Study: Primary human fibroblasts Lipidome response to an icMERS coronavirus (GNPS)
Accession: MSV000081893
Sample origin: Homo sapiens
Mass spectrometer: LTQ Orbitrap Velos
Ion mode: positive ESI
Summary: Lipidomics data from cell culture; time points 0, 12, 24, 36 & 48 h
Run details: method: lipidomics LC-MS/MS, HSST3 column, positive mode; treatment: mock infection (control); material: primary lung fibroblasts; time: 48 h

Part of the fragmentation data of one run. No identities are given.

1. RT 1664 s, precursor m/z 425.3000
99.067|4
140.161|10
141.060|4
211.086|20
267.163|53
303.240|6
321.216|17
323.222|100
325.330|5
341.264|8
350.358|5
351.336|14
365.304|5
367.371|4
369.219|54
381.322|40
389.397|6
393.373|6
397.379|17
406.456|10
407.388|81
408.365|13

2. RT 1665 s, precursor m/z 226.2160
86.089|5
100.119|3
141.149|3
149.095|2
150.139|4
152.152|2
163.127|2
166.081|10
167.176|17
173.155|32
180.210|3
191.146|31
191.903|3
208.172|100
209.125|64
209.761|3

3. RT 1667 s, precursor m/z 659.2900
227.231|18
255.323|12
285.191|20
286.135|13
459.416|19
525.003|19
529.484|19
530.383|26
538.780|12
546.736|13
547.648|11
561.742|12
599.536|23
600.496|10
601.635|15
615.162|14
623.475|13
640.623|22
641.598|100
642.603|27
647.832|20
651.067|73

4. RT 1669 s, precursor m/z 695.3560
102.128|100
115.873|2
140.143|5
150.165|2
184.073|30
309.275|2
311.294|4
312.298|3
537.311|4
555.326|4
593.369|7
611.392|3
635.526|2
637.343|3
639.385|5

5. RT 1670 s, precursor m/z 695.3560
311.374|13
425.288|9
537.541|9
546.550|11
583.507|10
593.477|32
594.569|11
597.576|17
607.368|10
619.555|9
621.620|10
634.710|13
635.642|33
637.343|55
639.470|47
649.568|10
658.516|12
659.692|15
660.622|10
676.786|37
677.508|100
678.343|36

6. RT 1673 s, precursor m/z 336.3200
111.149|16
125.118|8
137.055|9
138.140|14
152.193|20
164.151|7
165.172|6
166.203|17
178.213|19
180.107|19
182.166|8
192.233|17
206.246|14
210.220|7
220.253|12
222.265|16
234.267|16
238.298|6
252.312|7
266.327|7
318.351|100
319.334|83

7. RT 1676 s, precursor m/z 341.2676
98.972|5
116.983|44
229.060|79
253.271|4
257.270|5
263.296|2
267.204|34
277.324|2
281.230|84
282.251|5
283.272|3
285.247|11
294.931|4
296.319|22
297.233|2
298.301|24
299.247|100
300.339|3
306.366|4
322.376|3
323.320|35
324.315|9

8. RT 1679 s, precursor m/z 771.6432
407.244|18
513.513|16
515.336|16
586.632|15
659.592|40
673.707|32
681.530|21
692.625|16
697.601|22
711.515|56
712.584|23
713.480|21
715.440|20
721.484|15
725.782|15
727.520|16
735.489|21
736.712|45
739.606|33
753.528|100
754.617|92
760.438|26

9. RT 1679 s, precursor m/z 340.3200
95.085|4
97.101|9
109.101|4
111.117|6
175.147|2
193.158|2
281.284|2
287.269|2
295.301|2
298.310|81
305.285|4
322.309|7
323.294|2
340.324|100

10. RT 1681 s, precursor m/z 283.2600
87.984|16
95.127|12
97.098|18
102.067|13
109.040|12
111.111|21
116.144|20
123.954|8
139.098|9
153.097|20
163.173|24
167.151|9
170.218|8
171.152|7
172.213|14
186.201|10
213.147|8
227.220|8
247.286|34
248.215|35
251.236|11
265.290|100

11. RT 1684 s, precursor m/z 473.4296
165.131|5
225.262|9
237.172|11
323.249|5
341.302|4
342.290|6
347.335|7
371.362|5
385.342|5
389.416|5
403.440|5
413.253|18
415.442|11
417.301|70
418.339|8
431.356|6
437.405|6
438.423|6
445.422|4
455.388|100
456.392|43
465.055|9

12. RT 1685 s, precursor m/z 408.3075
109.100|9
123.086|13
136.009|27
163.139|10
220.140|18
221.170|56
222.236|21
249.174|20
250.199|54
266.220|37
273.280|16
290.303|7
294.272|14
295.277|8
305.341|16
334.359|7
348.351|7
361.417|7
376.441|15
389.459|45
390.398|100
391.318|40

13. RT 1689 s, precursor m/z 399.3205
111.099|4
129.031|10
149.060|7
183.143|8
199.025|14
255.137|57
273.125|15
287.207|5
299.121|100
300.056|6
315.145|6
325.050|4
339.253|9
343.142|40
353.381|7
354.432|3
355.209|5
357.302|4
363.251|6
371.296|14
381.344|52
382.304|45

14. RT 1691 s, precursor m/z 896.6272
199.144|56
199.820|5
227.179|100
227.949|3
243.217|2
331.271|3
359.352|2
459.498|5
487.365|5
503.482|2
531.427|2
711.759|3
809.701|2
878.859|6
879.731|29

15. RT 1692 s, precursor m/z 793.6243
184.096|13
509.577|20
521.085|10
606.634|39
607.639|20
608.620|43
665.590|10
678.427|10
681.661|10
691.771|8
705.835|10
717.710|19
719.719|11
733.621|33
735.495|32
750.772|9
757.569|9
775.703|86
776.578|24
778.888|13
785.002|11
793.634|100

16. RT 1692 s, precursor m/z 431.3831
95.085|2
98.984|100
109.101|4
123.080|3
123.117|4
149.045|3
149.059|2
208.952|18
210.950|9
311.294|4
312.297|12
343.016|4
361.025|9
413.076|4

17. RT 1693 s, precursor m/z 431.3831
163.087|13
173.074|24
175.158|8
181.103|12
193.121|10
198.197|11
209.028|19
211.140|9
226.121|9
227.128|13
228.164|55
244.114|100
305.225|9
312.339|13
318.946|34
320.905|63
343.008|17
371.205|7
373.326|8
375.275|12
413.281|74
414.305|8

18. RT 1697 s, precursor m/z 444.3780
165.204|8
212.123|6
223.183|36
224.113|29
225.108|8
257.296|13
300.327|28
311.331|35
318.394|10
332.236|11
337.309|7
356.426|6
372.267|7
386.322|7
387.437|12
388.287|60
399.258|7
412.362|5
413.336|7
415.910|7
426.441|100
427.411|38

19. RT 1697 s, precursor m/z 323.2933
95.085|68
97.101|33
109.101|100
111.117|28
113.059|87
123.080|35
123.117|94
127.075|30
137.096|35
137.132|83
141.091|27
151.111|24
151.148|65
155.106|42
165.127|25
165.163|32
179.143|26
179.179|22
183.137|23
277.288|28
305.283|50
323.291|62

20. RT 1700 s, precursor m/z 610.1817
149.044|44
167.055|12
171.137|19
172.141|9
221.084|51
225.042|8
227.200|18
228.203|12
239.094|31
266.998|13
268.978|3
281.050|28
285.009|91
299.061|44
306.180|5
307.188|8
326.965|4
344.975|15
355.069|100
400.983|24
415.035|9
418.994|17

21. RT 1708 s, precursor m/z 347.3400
109.132|8
123.063|11
137.067|10
151.044|11
178.956|7
193.161|12
201.196|24
202.105|30
203.168|20
205.191|8
221.273|10
235.123|12
249.179|11
263.267|15
277.341|8
289.309|13
291.294|23
301.359|14
303.349|10
319.358|12
329.280|100
330.292|13

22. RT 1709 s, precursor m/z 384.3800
354.373|2
355.375|17
356.379|23
366.371|2
384.379|100

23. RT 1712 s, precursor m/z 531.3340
123.116|2
204.102|2
309.160|19
345.124|3
377.301|10
401.185|5
418.291|3
419.195|8
419.296|4
441.254|10
443.233|6
446.359|20
457.244|3
475.259|100

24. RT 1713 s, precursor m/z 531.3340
377.338|4
401.116|2
419.377|4
441.281|5
446.427|18
457.343|3
471.361|3
473.445|2
475.312|100
495.441|2
497.432|2
499.406|2
512.627|3
513.457|12

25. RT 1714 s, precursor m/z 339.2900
95.123|5
97.127|4
109.125|7
111.133|4
137.133|5
153.186|4
165.189|4
209.140|4
225.223|4
237.292|4
251.317|5
265.254|4
267.247|10
268.287|4
279.204|9
293.273|8
297.248|5
303.348|25
307.348|10
311.378|4
321.347|100
322.346|5

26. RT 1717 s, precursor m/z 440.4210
184.194|3
252.316|10
268.280|3
296.341|3
324.178|4
342.421|3
356.319|5
358.358|5
366.359|4
377.447|3
380.294|8
382.390|45
384.328|9
394.399|8
395.465|3
404.421|8
405.466|10
408.302|5
412.438|5
421.489|22
422.418|100
423.322|54

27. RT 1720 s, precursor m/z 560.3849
209.165|6
421.427|15
448.483|24
473.329|52
475.299|8
497.329|9
499.457|7
500.359|19
501.372|7
502.501|9
503.692|6
513.562|8
514.597|6
515.439|8
524.536|13
525.417|24
528.559|7
541.562|31
542.465|100
543.399|60
551.414|20
552.060|7

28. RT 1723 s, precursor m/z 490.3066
277.166|2
351.362|8
359.393|2
371.374|3
377.390|5
378.365|5
379.290|2
399.324|2
402.100|4
416.386|5
427.381|3
430.480|4
432.417|5
433.282|3
434.252|10
454.316|3
455.281|12
458.413|5
472.367|100
473.363|29

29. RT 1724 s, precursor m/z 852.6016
199.112|59
227.116|100
359.312|2
459.394|3
487.306|6
531.426|2
765.488|4
834.977|9
835.679|27

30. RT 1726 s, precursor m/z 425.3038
140.157|5
169.184|4
195.138|13
219.142|5
303.274|11
313.198|7
323.218|3
351.256|3
352.391|3
365.285|5
367.422|3
369.260|100
370.172|3
377.406|30
378.390|14
389.415|3
392.478|3
393.428|4
397.414|3
406.437|7
407.368|29
408.398|5

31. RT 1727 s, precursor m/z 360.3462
95.085|2
97.065|6
97.101|5
109.101|5
111.117|2
113.061|3
115.075|10
149.059|2
173.100|2
187.112|3
189.127|3
191.106|100
192.110|39
192.839|2
204.138|21
218.154|3
297.333|3
304.080|16
314.243|2
316.263|23
341.358|2
342.278|56

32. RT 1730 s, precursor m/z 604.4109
132.070|100
227.165|63
228.233|18
265.248|6
309.256|5
319.349|8
465.522|5
491.491|20
492.390|36
499.381|5
503.612|5
519.309|7
528.543|6
531.417|6
544.416|17
546.140|12
569.482|5
572.479|11
585.484|8
586.493|71
587.477|57
593.315|6

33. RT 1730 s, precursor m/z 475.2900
361.155|2
362.159|15
363.161|23
363.246|3
365.176|2
417.369|3
418.220|30
419.224|100
475.291|20

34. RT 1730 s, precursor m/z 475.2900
417.286|13
418.283|78
419.233|100
419.886|6
457.421|6
458.364|19

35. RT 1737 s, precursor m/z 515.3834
269.216|6
321.400|5
327.309|5
347.395|6
357.323|6
383.299|5
385.298|7
393.327|6
403.430|13
413.421|6
453.382|5
455.383|21
459.313|89
469.454|5
473.395|33
479.382|13
483.543|13
496.605|13
497.473|100
498.371|32
499.158|5
506.222|5

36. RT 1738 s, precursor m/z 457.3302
195.081|17
331.167|100
401.239|5
439.349|9
440.361|3

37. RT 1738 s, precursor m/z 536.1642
147.065|3
149.044|54
167.055|13
221.084|10
223.063|11
225.042|4
239.094|6
281.050|63
299.061|100
326.965|5
341.017|9
344.975|21
355.068|2
359.027|15
415.035|47
417.857|2
476.870|3
503.105|3

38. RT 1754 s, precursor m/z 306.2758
107.127|7
109.049|14
135.138|16
138.132|8
151.180|11
166.171|40
175.108|14
177.206|9
184.087|8
185.105|8
205.133|6
209.234|6
229.245|12
235.273|6
247.294|7
252.082|22
259.204|12
260.252|13
262.204|6
264.275|42
288.313|100
289.279|62

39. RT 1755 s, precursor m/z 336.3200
83.073|14
97.128|21
111.116|19
125.102|9
138.153|9
152.119|10
166.173|12
178.213|13
180.171|20
192.164|19
194.188|14
206.189|17
208.259|13
210.177|8
220.224|14
222.217|11
234.229|23
236.259|9
248.283|14
262.251|10
318.301|100
319.303|14

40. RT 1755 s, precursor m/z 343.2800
95.085|7
109.101|5
123.116|4
135.080|7
149.059|10
183.062|4
189.127|5
203.142|6
217.121|5
217.158|4
255.119|7
259.206|5
269.303|7
282.314|14
283.318|86
287.200|4
299.312|8
300.325|5
301.329|17
324.326|5
325.227|4
325.329|100

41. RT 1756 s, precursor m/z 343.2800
101.032|6
119.043|22
149.093|2
203.194|3
213.187|3
217.154|5
231.164|48
240.178|2
241.212|2
243.247|3
255.237|3
259.243|6
269.261|4
283.307|8
287.298|5
299.335|4
315.340|2
324.322|10
325.372|100

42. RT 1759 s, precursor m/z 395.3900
95.094|29
97.066|20
109.091|55
111.074|31
123.096|46
125.098|28
137.085|33
139.092|15
151.096|62
165.120|41
179.144|27
191.142|27
193.140|45
207.165|14
233.195|29
235.217|21
275.279|10
351.416|14
359.379|60
363.340|12
377.371|100
378.340|16

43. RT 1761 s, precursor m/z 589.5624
227.198|9
306.281|79
311.312|39
313.343|6
459.458|9
463.473|9
477.543|15
502.535|60
505.700|10
513.509|7
515.604|13
527.191|7
529.547|27
530.434|7
531.473|28
533.320|8
553.524|8
554.653|7
557.604|19
571.497|100
572.547|33
580.963|9

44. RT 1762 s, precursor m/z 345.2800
135.113|4
149.035|6
173.121|5
191.071|4
201.128|100
201.848|6
205.196|3
215.185|3
217.150|2
219.126|14
231.202|2
233.249|3
243.272|4
247.301|2
261.239|3
275.212|4
285.334|3
289.232|4
327.245|28
328.262|6

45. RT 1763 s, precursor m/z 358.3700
151.107|12
154.962|7
191.061|46
232.143|8
234.213|7
245.098|11
246.259|10
273.186|11
274.283|23
277.298|11
296.368|23
297.349|12
298.154|6
301.151|12
302.218|21
313.281|12
322.299|16
323.158|19
326.319|18
339.383|13
340.363|100
341.339|77

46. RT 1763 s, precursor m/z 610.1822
149.044|44
167.055|11
221.084|51
222.123|5
225.042|7
239.094|30
266.998|11
268.977|3
281.050|28
285.009|94
289.177|3
299.061|48
306.180|10
307.188|16
311.294|39
339.037|3
344.975|16
355.069|100
400.984|26
415.036|8
418.994|16
526.361|4

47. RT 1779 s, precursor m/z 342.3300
95.085|2
97.101|7
111.117|4
182.190|5
256.299|3
268.299|4
282.315|38
298.310|10
300.325|100
324.325|47

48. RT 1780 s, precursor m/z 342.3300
268.338|7
282.316|17
300.360|54
301.106|4
324.378|100
325.300|11

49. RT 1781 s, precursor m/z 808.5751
111.044|2
171.138|7
184.073|18
199.169|99
227.200|100
255.231|8

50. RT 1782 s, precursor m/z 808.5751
171.105|2
184.042|5
199.122|72
227.154|100
227.956|2
255.214|11
459.363|6
487.426|4
531.461|2
623.726|5
625.656|3
721.650|3
749.611|8
790.836|8
791.640|46

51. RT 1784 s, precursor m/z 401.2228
311.342|8
345.209|100
346.156|5
382.460|9
383.356|17
384.315|3

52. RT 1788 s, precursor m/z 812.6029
95.085|3
110.021|3
120.966|11
171.137|9
184.073|10
199.169|97
207.997|29
227.200|100
255.231|10
605.549|5

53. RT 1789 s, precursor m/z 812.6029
171.086|4
184.143|4
199.140|67
207.953|33
227.161|100
227.927|3
243.289|6
255.236|15
271.194|5
331.276|4
359.331|3
428.300|2
605.632|35
627.633|89
628.605|4
714.635|15
725.544|33
740.551|3
753.720|4
780.773|3
794.680|10
795.712|13

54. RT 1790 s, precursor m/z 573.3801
202.112|61
203.106|73
204.143|17
220.201|21
221.167|19
401.430|9
443.342|9
461.407|44
479.386|9
485.529|8
497.593|14
512.515|10
513.344|14
515.579|27
517.295|17
537.587|8
538.415|9
541.453|16
554.561|17
555.510|100
556.417|31
564.384|17

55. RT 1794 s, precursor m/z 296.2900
95.084|9
97.111|100
111.096|95
125.130|50
128.110|10
138.103|4
139.134|17
142.139|19
156.172|38
167.218|12
169.167|5
170.146|29
180.176|5
184.176|48
194.182|4
195.240|7
212.201|73
226.230|80
240.230|55
254.296|20
278.237|64
279.273|26

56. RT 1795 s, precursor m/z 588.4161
132.113|79
433.438|10
457.370|9
476.507|15
489.453|10
503.191|13
504.158|5
514.603|11
515.458|7
516.591|8
526.533|8
528.484|14
529.483|8
530.364|18
532.650|6
535.417|7
542.412|7
552.622|11
553.569|11
570.487|100
571.460|43
579.484|5

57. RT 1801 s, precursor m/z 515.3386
347.139|4
385.190|4
403.202|22
441.254|36
459.265|100
497.318|4

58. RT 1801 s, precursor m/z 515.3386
441.277|19
459.259|100
497.383|10

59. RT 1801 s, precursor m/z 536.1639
147.065|3
149.045|51
167.055|13
221.084|11
223.063|10
225.042|4
239.094|6
281.050|62
299.061|100
326.965|6
341.017|9
344.976|21
355.069|2
359.027|16
415.036|45
503.108|3

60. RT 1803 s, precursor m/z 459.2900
149.059|4
346.164|2
347.140|7
402.226|33
403.195|32
403.232|100
441.254|8

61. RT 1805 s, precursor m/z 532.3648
103.038|4
109.066|4
120.965|5
123.080|4
123.116|7
133.085|8
140.143|4
145.998|3
151.148|4
204.100|5
239.161|6
251.160|20
277.210|4
308.195|4
317.061|3
369.335|14
395.000|3
448.350|7
471.284|12
474.397|4
489.293|100
514.481|5

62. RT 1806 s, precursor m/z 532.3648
251.183|9
292.219|5
389.284|8
420.383|10
447.402|8
457.415|12
458.449|6
459.444|12
471.335|71
472.477|17
473.490|16
474.442|15
475.393|9
476.283|16
479.368|5
489.472|64
496.511|5
497.345|13
500.531|11
513.604|30
514.451|100
515.384|98

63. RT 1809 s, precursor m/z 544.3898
227.267|19
355.318|24
383.331|18
411.452|8
431.337|13
432.357|9
457.347|61
467.384|7
470.475|10
481.538|7
484.551|19
486.575|14
487.802|22
488.589|51
496.449|8
499.392|7
509.162|21
512.513|10
525.570|39
526.512|100
527.506|50
535.619|10
